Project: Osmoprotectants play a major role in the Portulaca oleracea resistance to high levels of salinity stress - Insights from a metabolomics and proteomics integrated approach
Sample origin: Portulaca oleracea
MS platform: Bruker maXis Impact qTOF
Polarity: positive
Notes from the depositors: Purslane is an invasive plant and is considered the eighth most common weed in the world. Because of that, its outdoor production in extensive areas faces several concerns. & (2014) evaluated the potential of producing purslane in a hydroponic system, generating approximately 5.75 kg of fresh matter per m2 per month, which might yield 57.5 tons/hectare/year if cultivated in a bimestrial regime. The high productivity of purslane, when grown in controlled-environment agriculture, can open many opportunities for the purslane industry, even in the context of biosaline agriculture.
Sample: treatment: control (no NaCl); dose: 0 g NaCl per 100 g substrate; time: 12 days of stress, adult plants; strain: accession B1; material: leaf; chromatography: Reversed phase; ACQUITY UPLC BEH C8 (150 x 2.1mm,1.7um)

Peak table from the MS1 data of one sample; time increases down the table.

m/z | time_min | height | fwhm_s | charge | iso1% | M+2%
1005.574 | 2.64 | 1.0e3 | 6 | - | - | -
468.391 | 2.64 | 8.4e2 | 2 | - | - | -
810.080 | 2.64 | 7.9e2 | 18 | - | - | -
716.567 | 2.65 | 1.5e3 | 6 | 1 | 48 | -
416.363 | 2.65 | 1.3e3 | 7 | - | - | -
366.374 | 2.65 | 1.2e3 | 4 | - | - | -
769.500 | 2.66 | 1.2e3 | 8 | - | - | -
455.348 | 2.66 | 8.0e2 | 5 | - | - | -
496.420 | 2.67 | 1.1e3 | 5 | - | - | -
315.156 | 2.67 | 1.1e3 | 3 | - | - | -
1222.991 | 2.67 | 9.0e2 | 7 | - | - | -
310.912 | 2.67 | 1.2e3 | 15 | - | - | -
791.482 | 2.67 | 8.6e2 | 4 | - | - | -
300.897 | 2.67 | 8.1e2 | 3 | - | - | -
431.352 | 2.68 | 1.3e3 | 6 | - | - | -
576.508 | 2.68 | 9.9e2 | 5 | - | - | -
553.431 | 2.68 | 9.3e2 | 10 | - | - | -
420.319 | 2.68 | 8.9e2 | 4 | - | - | -
896.641 | 2.68 | 8.6e2 | 6 | - | - | -
505.853 | 2.69 | 1.1e3 | 41 | - | - | -
966.610 | 2.69 | 1.0e3 | 6 | - | - | -
961.658 | 2.69 | 9.0e2 | 5 | - | - | -
979.576 | 2.70 | 1.6e3 | 7 | - | - | -
748.522 | 2.70 | 1.2e3 | 13 | - | - | -
607.391 | 2.71 | 1.8e3 | 8 | - | - | -
486.305 | 2.71 | 1.2e3 | 16 | - | - | -
345.134 | 2.71 | 8.3e2 | 9 | - | - | -
700.842 | 2.72 | 9.4e2 | 17 | - | - | -
393.296 | 2.72 | 1.3e3 | 15 | - | - | -
476.365 | 2.72 | 1.2e3 | 8 | - | - | -
980.578 | 2.72 | 1.0e3 | 7 | - | - | -
438.379 | 2.72 | 9.7e2 | 24 | - | - | -
471.795 | 2.73 | 1.6e3 | 9 | - | - | -
810.578 | 2.73 | 1.0e3 | 7 | - | - | -
592.456 | 2.74 | 1.8e3 | 7 | - | - | -
608.393 | 2.74 | 1.1e3 | 5 | - | - | -
591.418 | 2.76 | 1.6e3 | 9 | - | - | -
310.202 | 2.76 | 1.0e3 | 22 | - | - | -
462.364 | 2.76 | 7.8e2 | 4 | - | - | -
773.518 | 2.78 | 1.6e3 | 6 | - | - | -
396.371 | 2.78 | 1.4e3 | 6 | - | - | -
837.548 | 2.78 | 1.3e3 | 7 | 1 | 57 | -
854.576 | 2.78 | 1.2e3 | 7 | - | - | -
781.059 | 2.78 | 1.0e3 | 15 | - | - | -
859.532 | 2.78 | 9.7e2 | 7 | - | - | -
695.462 | 2.78 | 9.5e2 | 8 | - | - | -
871.525 | 2.79 | 1.0e3 | 6 | - | - | -
778.231 | 2.79 | 1.0e3 | 8 | - | - | -
782.469 | 2.79 | 1.0e3 | 6 | - | - | -
789.490 | 2.79 | 8.3e2 | 4 | - | - | -
397.273 | 2.79 | 8.3e2 | 4 | - | - | -
549.407 | 2.80 | 1.1e3 | 28 | - | - | -
340.357 | 2.81 | 1.6e3 | 8 | - | - | -
284.957 | 2.81 | 1.4e3 | 10 | - | - | -
587.358 | 2.81 | 9.3e2 | 17 | - | - | -
938.510 | 2.82 | 1.8e3 | 7 | 1 | 81 | -
783.472 | 2.82 | 1.1e3 | 6 | - | - | -
767.482 | 2.82 | 1.9e3 | 5 | 1 | 49 | -
291.268 | 2.82 | 1.4e3 | 5 | - | - | -
470.332 | 2.82 | 1.2e3 | 24 | - | - | -
522.597 | 2.82 | 8.2e2 | 9 | - | - | -
489.807 | 2.83 | 1.9e3 | 3 | - | - | -
983.699 | 2.83 | 8.8e2 | 4 | - | - | -
870.523 | 2.84 | 1.7e3 | 8 | - | - | -
424.896 | 2.84 | 8.8e2 | 12 | - | - | -
761.479 | 2.84 | 8.5e2 | 2 | - | - | -
324.152 | 2.84 | 8.5e2 | 4 | - | - | -
312.298 | 2.84 | 8.4e2 | 5 | - | - | -
310.202 | 2.85 | 9.1e2 | 8 | - | - | -
333.276 | 2.85 | 8.0e2 | 4 | - | - | -
1215.747 | 2.86 | 1.5e3 | 5 | 1 | 74 | 57
366.373 | 2.86 | 1.2e3 | 7 | - | - | -
308.194 | 2.87 | 1.1e3 | 15 | - | - | -
436.278 | 2.87 | 9.5e2 | 26 | - | - | -
721.478 | 2.87 | 9.0e2 | 12 | - | - | -
717.525 | 2.88 | 1.6e3 | 9 | - | - | -
431.242 | 2.88 | 8.5e2 | 4 | - | - | -
743.542 | 2.89 | 1.1e3 | 9 | - | - | -
951.601 | 2.89 | 9.4e2 | 9 | - | - | -
861.499 | 2.90 | 9.0e2 | 5 | - | - | -
377.326 | 2.91 | 9.4e2 | 10 | - | - | -
946.647 | 2.92 | 1.2e3 | 7 | - | - | -
793.497 | 2.92 | 1.0e3 | 5 | - | - | -
468.338 | 2.92 | 9.6e2 | 8 | - | - | -
1345.923 | 2.92 | 8.3e2 | 4 | 1 | 99 | -
935.507 | 2.92 | 1.6e3 | 6 | 1 | 59 | -
919.484 | 2.92 | 1.2e3 | 7 | - | - | -
880.589 | 2.92 | 1.1e3 | 3 | - | - | -
816.927 | 2.92 | 8.1e2 | 13 | - | - | -
486.361 | 2.92 | 8.0e2 | 5 | - | - | -
335.258 | 2.92 | 7.8e2 | 3 | - | - | -
1576.079 | 2.93 | 1.5e3 | 4 | 1 | 95 | -
809.578 | 2.93 | 9.5e2 | 30 | - | - | -
869.523 | 2.93 | 8.8e2 | 2 | - | - | -
767.562 | 2.94 | 1.8e3 | 6 | - | - | -
819.513 | 2.94 | 1.4e3 | 9 | - | - | -
523.864 | 2.94 | 1.3e3 | 13 | - | - | -
377.284 | 2.94 | 1.1e3 | 4 | - | - | -
838.601 | 2.94 | 8.3e2 | 5 | 2 | 95 | -
730.537 | 2.95 | 1.3e3 | 9 | - | - | -
337.274 | 2.95 | 9.9e2 | 6 | - | - | -
467.348 | 2.95 | 9.0e2 | 7 | - | - | -
868.522 | 2.96 | 1.5e3 | 7 | - | - | -
700.506 | 2.96 | 8.4e2 | 6 | - | - | -
768.560 | 2.97 | 1.3e3 | 16 | 1 | 65 | -
941.527 | 2.97 | 1.2e3 | 8 | 1 | 66 | -
720.190 | 2.97 | 8.0e2 | 10 | - | - | -
597.486 | 2.97 | 8.0e2 | 7 | - | - | -
393.296 | 2.97 | 8.7e2 | 2 | - | - | -
700.506 | 2.97 | 8.4e2 | 6 | - | - | -
896.640 | 2.98 | 9.7e2 | 8 | - | - | -
989.704 | 2.99 | 9.6e2 | 5 | 1 | 98 | -
587.356 | 2.99 | 8.6e2 | 2 | - | - | -
751.537 | 2.99 | 8.5e2 | 23 | - | - | -
942.610 | 3.00 | 1.2e3 | 5 | - | - | -
1061.793 | 3.00 | 8.2e2 | 2 | - | - | -
735.403 | 3.01 | 1.7e3 | 6 | 1 | 64 | -
1191.841 | 3.01 | 1.5e3 | 5 | 1 | 82 | 55
640.455 | 3.01 | 1.4e3 | 5 | - | - | -
495.833 | 3.01 | 1.2e3 | 79 | - | - | -
668.419 | 3.02 | 1.1e3 | 7 | - | - | -
526.432 | 3.02 | 1.0e3 | 11 | - | - | -
1170.913 | 3.02 | 9.7e2 | 5 | 1 | 83 | -
1013.226 | 3.02 | 8.5e2 | 4 | - | - | -
1145.820 | 3.02 | 1.6e3 | 4 | 1 | 67 | -
531.407 | 3.02 | 1.1e3 | 7 | - | - | -
719.382 | 3.03 | 9.8e2 | 6 | - | - | -
299.259 | 3.03 | 8.2e2 | 4 | - | - | -
955.183 | 3.03 | 8.0e2 | 6 | - | - | -
406.329 | 3.03 | 7.8e2 | 6 | - | - | -
325.201 | 3.06 | 1.0e3 | 11 | - | - | -
700.508 | 3.06 | 8.3e2 | 11 | - | - | -
481.344 | 3.07 | 1.7e3 | 8 | - | - | -
737.490 | 3.07 | 1.6e3 | 7 | - | - | -
859.641 | 3.07 | 1.3e3 | 7 | 1 | 65 | -
424.896 | 3.07 | 1.0e3 | 21 | - | - | -
465.369 | 3.07 | 1.3e3 | 5 | - | - | -
322.915 | 3.07 | 9.7e2 | 4 | - | - | -
353.378 | 3.08 | 1.0e3 | 5 | - | - | -
759.221 | 3.08 | 9.3e2 | 11 | - | - | -
1015.755 | 3.09 | 1.7e3 | 7 | 1 | 63 | 39
838.595 | 3.09 | 1.2e3 | 40 | - | - | -
931.730 | 3.10 | 1.0e3 | 6 | - | - | -
471.795 | 3.11 | 1.4e3 | 8 | - | - | -
331.923 | 3.11 | 1.1e3 | 31 | - | - | -
700.842 | 3.11 | 8.9e2 | 11 | - | - | -
983.704 | 3.12 | 9.4e2 | 10 | - | - | -
781.057 | 3.12 | 8.4e2 | 3 | - | - | -
402.349 | 3.12 | 8.3e2 | 2 | - | - | -
817.653 | 3.13 | 9.3e2 | 9 | - | - | -
299.258 | 3.13 | 8.8e2 | 5 | - | - | -
438.379 | 3.14 | 9.8e2 | 31 | - | - | -
837.580 | 3.15 | 1.2e3 | 25 | - | - | -
821.601 | 3.15 | 1.1e3 | 9 | - | - | -
468.388 | 3.15 | 8.0e2 | 5 | - | - | -
484.332 | 3.16 | 1.7e3 | 7 | - | - | -
467.349 | 3.16 | 1.4e3 | 12 | - | - | -
427.358 | 3.16 | 9.3e2 | 11 | - | - | -
345.130 | 3.16 | 9.0e2 | 3 | - | - | -
816.649 | 3.16 | 1.3e3 | 16 | - | - | -
749.535 | 3.17 | 1.0e3 | 8 | - | - | -
466.354 | 3.17 | 9.6e2 | 9 | - | - | -
486.360 | 3.18 | 1.3e3 | 6 | - | - | -
766.560 | 3.18 | 1.1e3 | 8 | 1 | 65 | -
822.601 | 3.18 | 9.6e2 | 9 | - | - | -
784.486 | 3.19 | 1.1e3 | 9 | 1 | 63 | -
468.354 | 3.19 | 1.1e3 | 9 | - | - | -
324.152 | 3.19 | 1.0e3 | 24 | - | - | -
751.535 | 3.19 | 9.3e2 | 6 | - | - | -
435.362 | 3.19 | 8.1e2 | 3 | - | - | -
307.299 | 3.20 | 1.2e3 | 12 | - | - | -
758.885 | 3.20 | 1.1e3 | 9 | - | - | -
454.338 | 3.20 | 8.8e2 | 6 | - | - | -
449.375 | 3.21 | 1.9e3 | 14 | - | - | -
577.518 | 3.21 | 1.3e3 | 8 | 1 | 49 | -
489.806 | 3.21 | 1.6e3 | 9 | - | - | -
410.385 | 3.21 | 1.1e3 | 14 | - | - | -
697.476 | 3.22 | 8.7e2 | 6 | - | - | -
448.386 | 3.22 | 8.4e2 | 7 | - | - | -
450.379 | 3.23 | 8.6e2 | 5 | - | - | -
507.323 | 3.24 | 1.7e3 | 7 | - | - | -
617.419 | 3.24 | 1.5e3 | 8 | 1 | 53 | -
299.161 | 3.24 | 8.2e2 | 3 | - | - | -
524.866 | 3.24 | 7.9e2 | 4 | - | - | -
777.539 | 3.25 | 1.8e3 | 7 | - | - | -
941.528 | 3.25 | 1.2e3 | 12 | - | - | -
473.830 | 3.25 | 9.0e2 | 6 | - | - | -
867.619 | 3.26 | 1.3e3 | 25 | - | - | -
1033.603 | 3.26 | 9.5e2 | 7 | 1 | 87 | -
747.606 | 3.26 | 1.7e3 | 13 | - | - | -
821.528 | 3.26 | 1.6e3 | 6 | - | - | -
461.362 | 3.26 | 8.2e2 | 11 | - | - | -
471.794 | 3.27 | 1.4e3 | 8 | - | - | -
591.497 | 3.27 | 1.1e3 | 7 | - | - | -
800.652 | 3.27 | 8.5e2 | 12 | - | - | -
954.684 | 3.28 | 8.2e2 | 11 | - | - | -
447.383 | 3.29 | 1.8e3 | 5 | - | - | -
744.553 | 3.29 | 1.6e3 | 10 | 1 | 58 | -
786.581 | 3.29 | 1.2e3 | 9 | - | - | -
873.542 | 3.29 | 1.0e3 | 10 | - | - | -
821.586 | 3.30 | 1.6e3 | 14 | 1 | 68 | -
505.854 | 3.31 | 1.0e3 | 22 | - | - | -
748.609 | 3.31 | 1.2e3 | 10 | - | - | -
468.389 | 3.31 | 1.1e3 | 18 | - | - | -
984.205 | 3.32 | 1.1e3 | 2 | - | - | -
294.880 | 3.32 | 9.4e2 | 3 | - | - | -
444.414 | 3.33 | 1.2e3 | 10 | - | - | -
810.078 | 3.33 | 9.8e2 | 4 | - | - | -
426.403 | 3.34 | 9.3e2 | 6 | - | - | -
700.842 | 3.36 | 8.6e2 | 5 | - | - | -
925.660 | 3.36 | 8.1e2 | 10 | - | - | -
869.534 | 3.36 | 7.8e2 | 7 | - | - | -
425.398 | 3.36 | 1.8e3 | 9 | - | - | -
983.702 | 3.36 | 1.1e3 | 3 | - | - | -
931.573 | 3.37 | 1.2e3 | 8 | - | - | -
353.266 | 3.37 | 9.8e2 | 13 | - | - | -
483.346 | 3.37 | 8.0e2 | 4 | - | - | -
419.352 | 3.38 | 7.8e2 | 3 | - | - | -
339.344 | 3.39 | 1.0e3 | 13 | - | - | -
722.516 | 3.39 | 9.3e2 | 4 | - | - | -
356.909 | 3.41 | 1.4e3 | 10 | - | - | -
297.242 | 3.41 | 9.4e2 | 46 | - | - | -
436.278 | 3.41 | 8.8e2 | 7 | - | - | -
1012.722 | 3.41 | 8.8e2 | 9 | 1 | 64 | -
489.806 | 3.42 | 1.1e3 | 18 | - | - | -
587.357 | 3.42 | 1.0e3 | 55 | - | - | -
397.271 | 3.42 | 8.8e2 | 11 | - | - | -
315.156 | 3.43 | 1.1e3 | 45 | - | - | -
984.205 | 3.43 | 8.9e2 | 12 | - | - | -
867.619 | 3.43 | 8.6e2 | 13 | - | - | -
359.316 | 3.43 | 8.6e2 | 2 | - | - | -
816.516 | 3.44 | 1.1e3 | 8 | - | - | -
486.305 | 3.44 | 1.0e3 | 12 | - | - | -
372.319 | 3.44 | 1.0e3 | 50 | - | - | -
322.915 | 3.44 | 9.0e2 | 13 | - | - | -
954.688 | 3.44 | 8.8e2 | 4 | - | - | -
526.431 | 3.45 | 8.3e2 | 7 | - | - | -
482.404 | 3.46 | 1.1e3 | 99 | - | - | -
748.609 | 3.46 | 8.5e2 | 4 | - | - | -
896.640 | 3.46 | 1.0e3 | 34 | - | - | -
781.057 | 3.46 | 9.5e2 | 14 | - | - | -
483.343 | 3.46 | 8.2e2 | 5 | - | - | -
458.261 | 3.46 | 7.9e2 | 5 | - | - | -
681.494 | 3.47 | 1.1e3 | 13 | - | - | -
720.190 | 3.47 | 1.1e3 | 45 | - | - | -
810.080 | 3.47 | 7.9e2 | 3 | - | - | -
324.152 | 3.48 | 1.1e3 | 11 | - | - | -
751.538 | 3.48 | 1.1e3 | 16 | - | - | -
768.571 | 3.48 | 1.1e3 | 7 | - | - | -
300.895 | 3.49 | 1.1e3 | 14 | - | - | -
837.579 | 3.49 | 9.9e2 | 2 | - | - | -
461.361 | 3.49 | 8.2e2 | 11 | - | - | -
550.628 | 3.51 | 1.3e3 | 15 | - | - | -
551.629 | 3.51 | 1.1e3 | 4 | - | - | -
944.625 | 3.51 | 8.3e2 | 5 | - | - | -
378.900 | 3.51 | 8.0e2 | 13 | - | - | -
957.590 | 3.51 | 1.4e3 | 7 | 1 | 70 | -
720.527 | 3.51 | 1.0e3 | 4 | - | - | -
816.648 | 3.52 | 8.9e2 | 4 | - | - | -
291.267 | 3.53 | 1.4e3 | 7 | - | - | -
772.576 | 3.53 | 1.1e3 | 3 | - | - | -
828.474 | 3.53 | 9.0e2 | 5 | - | - | -
431.352 | 3.54 | 1.5e3 | 9 | - | - | -
359.316 | 3.54 | 7.9e2 | 6 | - | - | -
469.364 | 3.55 | 1.6e3 | 8 | - | - | -
897.143 | 3.55 | 1.2e3 | 18 | - | - | -
431.241 | 3.55 | 8.6e2 | 9 | - | - | -
353.266 | 3.55 | 7.9e2 | 13 | - | - | -
821.588 | 3.56 | 8.4e2 | 5 | - | - | -
896.460 | 3.56 | 7.8e2 | 6 | - | - | -
465.390 | 3.57 | 1.4e3 | 8 | - | - | -
758.885 | 3.58 | 1.2e3 | 13 | - | - | -
308.194 | 3.58 | 8.7e2 | 6 | - | - | -
299.161 | 3.58 | 8.2e2 | 8 | - | - | -
926.162 | 3.58 | 8.0e2 | 22 | - | - | -
443.410 | 3.59 | 1.2e3 | 8 | - | - | -
439.352 | 3.60 | 1.6e3 | 10 | - | - | -
505.853 | 3.60 | 1.2e3 | 20 | - | - | -
439.391 | 3.60 | 1.2e3 | 8 | - | - | -
481.365 | 3.60 | 9.5e2 | 8 | - | - | -
339.346 | 3.60 | 8.3e2 | 8 | - | - | -
664.468 | 3.61 | 9.0e2 | 4 | - | - | -
954.683 | 3.61 | 8.9e2 | 9 | - | - | -
468.390 | 3.61 | 8.6e2 | 12 | - | - | -
495.360 | 3.61 | 8.3e2 | 5 | - | - | -
681.494 | 3.61 | 7.8e2 | 2 | - | - | -
479.386 | 3.61 | 1.2e3 | 9 | - | - | -
798.526 | 3.62 | 8.8e2 | 3 | - | - | -
631.512 | 3.63 | 1.8e3 | 8 | - | - | -
897.141 | 3.64 | 1.1e3 | 3 | - | - | -
430.913 | 3.64 | 1.0e3 | 10 | - | - | -
306.894 | 3.64 | 8.8e2 | 12 | - | - | -
653.441 | 3.65 | 1.2e3 | 7 | - | - | -
325.201 | 3.65 | 1.0e3 | 32 | - | - | -
700.508 | 3.65 | 9.1e2 | 10 | - | - | -
970.641 | 3.66 | 1.2e3 | 9 | - | - | -
739.201 | 3.66 | 7.8e2 | 6 | - | - | -
322.914 | 3.66 | 1.0e3 | 5 | - | - | -
504.489 | 3.66 | 8.5e2 | 7 | - | - | -
431.241 | 3.66 | 8.2e2 | 3 | - | - | -
1013.225 | 3.66 | 7.8e2 | 10 | - | - | -
681.160 | 3.68 | 1.0e3 | 8 | - | - | -
315.156 | 3.69 | 1.2e3 | 28 | - | - | -
436.277 | 3.69 | 9.5e2 | 17 | - | - | -
371.228 | 3.69 | 7.9e2 | 23 | - | - | -
1013.225 | 3.69 | 7.8e2 | 10 | - | - | -
867.619 | 3.69 | 7.8e2 | 4 | 2 | 98 | -
984.204 | 3.70 | 9.2e2 | 8 | - | - | -
786.499 | 3.70 | 9.1e2 | 8 | - | - | -
300.932 | 3.70 | 8.2e2 | 4 | - | - | -
424.896 | 3.71 | 1.1e3 | 47 | - | - | -
345.134 | 3.71 | 9.6e2 | 20 | - | - | -
836.273 | 3.71 | 9.3e2 | 13 | - | - | -
739.536 | 3.71 | 9.0e2 | 19 | - | - | -
751.536 | 3.71 | 8.1e2 | 6 | 2 | 94 | -
764.519 | 3.71 | 1.2e3 | 10 | 1 | 61 | -
526.430 | 3.71 | 9.9e2 | 11 | - | - | -
802.640 | 3.71 | 8.8e2 | 5 | - | - | -
723.016 | 3.72 | 8.2e2 | 4 | - | - | -
824.616 | 3.73 | 1.3e3 | 9 | - | - | -
300.896 | 3.73 | 1.0e3 | 12 | - | - | -
874.610 | 3.73 | 8.8e2 | 4 | - | - | -
808.572 | 3.74 | 1.7e3 | 8 | - | - | -
299.257 | 3.74 | 8.4e2 | 4 | - | - | -
983.604 | 3.75 | 1.4e3 | 9 | 1 | 87 | -
495.832 | 3.75 | 1.4e3 | 51 | - | - | -
823.544 | 3.75 | 8.8e2 | 8 | - | - | -
954.681 | 3.75 | 8.3e2 | 10 | - | - | -
874.553 | 3.76 | 1.8e3 | 9 | 1 | 61 | -
661.813 | 3.76 | 9.2e2 | 19 | - | - | -
531.850 | 3.76 | 8.2e2 | 3 | - | - | -
774.598 | 3.76 | 7.8e2 | 6 | - | - | -
943.545 | 3.76 | 1.2e3 | 13 | - | - | -
406.329 | 3.76 | 8.9e2 | 4 | - | - | -
810.078 | 3.76 | 8.5e2 | 3 | - | - | -
779.553 | 3.77 | 1.8e3 | 8 | - | - | -
461.363 | 3.77 | 1.0e3 | 6 | - | - | -
310.201 | 3.77 | 9.0e2 | 7 | - | - | -
822.540 | 3.78 | 1.5e3 | 17 | - | - | -
874.623 | 3.79 | 1.3e3 | 9 | - | - | -
479.406 | 3.79 | 8.0e2 | 6 | - | - | -
758.218 | 3.79 | 7.9e2 | 4 | - | - | -
746.568 | 3.81 | 1.4e3 | 15 | - | - | -
681.493 | 3.81 | 1.2e3 | 37 | - | - | -
395.388 | 3.81 | 1.6e3 | 8 | - | - | -
299.161 | 3.81 | 9.0e2 | 12 | - | - | -
821.585 | 3.81 | 8.6e2 | 11 | - | - | -
955.183 | 3.81 | 8.4e2 | 6 | - | - | -
371.101 | 3.81 | 8.3e2 | 6 | - | - | -
430.913 | 3.81 | 7.8e2 | 6 | - | - | -
778.231 | 3.82 | 9.6e2 | 13 | - | - | -
360.322 | 3.82 | 8.7e2 | 9 | - | - | -
800.653 | 3.83 | 1.2e3 | 7 | 1 | 62 | -
397.272 | 3.83 | 9.6e2 | 4 | - | - | -
751.535 | 3.83 | 8.4e2 | 23 | - | - | -
839.100 | 3.83 | 8.3e2 | 3 | - | - | -
925.660 | 3.83 | 7.8e2 | 9 | - | - | -
331.924 | 3.83 | 7.8e2 | 17 | - | - | -
435.377 | 3.84 | 1.3e3 | 8 | - | - | -
747.575 | 3.85 | 1.2e3 | 7 | - | - | -
764.519 | 3.85 | 9.1e2 | 6 | - | - | -
894.313 | 3.85 | 8.1e2 | 5 | - | - | -
461.362 | 3.86 | 1.1e3 | 29 | - | - | -
974.500 | 3.86 | 9.4e2 | 9 | - | - | -
299.258 | 3.87 | 9.2e2 | 12 | - | - | -
997.489 | 3.88 | 1.1e3 | 7 | - | - | -
983.703 | 3.88 | 8.9e2 | 59 | - | - | -
371.100 | 3.90 | 9.4e2 | 4 | - | - | -
951.509 | 3.91 | 1.0e3 | 7 | - | - | -
505.852 | 3.91 | 9.2e2 | 7 | - | - | -
354.286 | 3.91 | 9.2e2 | 6 | - | - | -
786.504 | 3.91 | 8.9e2 | 5 | - | - | -
788.595 | 3.91 | 7.8e2 | 7 | - | - | -
948.479 | 3.92 | 1.0e3 | 7 | - | - | -
550.628 | 3.92 | 8.8e2 | 8 | - | - | -
954.686 | 3.93 | 1.2e3 | 8 | - | - | -
619.527 | 3.93 | 1.1e3 | 4 | - | - | -
905.507 | 3.93 | 1.1e3 | 8 | - | - | -
921.500 | 3.93 | 1.1e3 | 5 | 1 | 84 | -
998.491 | 3.93 | 9.9e2 | 4 | - | - | -
325.200 | 3.93 | 9.2e2 | 8 | - | - | -
758.884 | 3.94 | 1.1e3 | 12 | - | - | -
896.639 | 3.94 | 9.1e2 | 18 | - | - | -
433.332 | 3.95 | 9.6e2 | 3 | - | - | -
975.502 | 3.95 | 9.5e2 | 7 | - | - | -
874.966 | 3.95 | 8.5e2 | 2 | - | - | -
809.577 | 3.96 | 1.2e3 | 46 | - | - | -
372.319 | 3.96 | 9.0e2 | 22 | - | - | -
324.152 | 3.96 | 8.5e2 | 20 | - | - | -
313.274 | 3.96 | 1.0e3 | 12 | - | - | -
549.405 | 3.96 | 1.0e3 | 40 | - | - | -
437.374 | 3.96 | 7.8e2 | 4 | - | - | -
838.598 | 3.97 | 1.1e3 | 6 | - | - | -
867.620 | 3.97 | 8.4e2 | 12 | - | - | -
758.220 | 3.97 | 7.8e2 | 11 | - | - | -
300.896 | 3.98 | 1.1e3 | 8 | - | - | -
836.273 | 3.98 | 8.5e2 | 7 | - | - | -
359.316 | 3.99 | 8.6e2 | 31 | - | - | -
1222.992 | 3.99 | 7.8e2 | 3 | - | - | -
407.334 | 4.00 | 8.8e2 | 3 | - | - | -
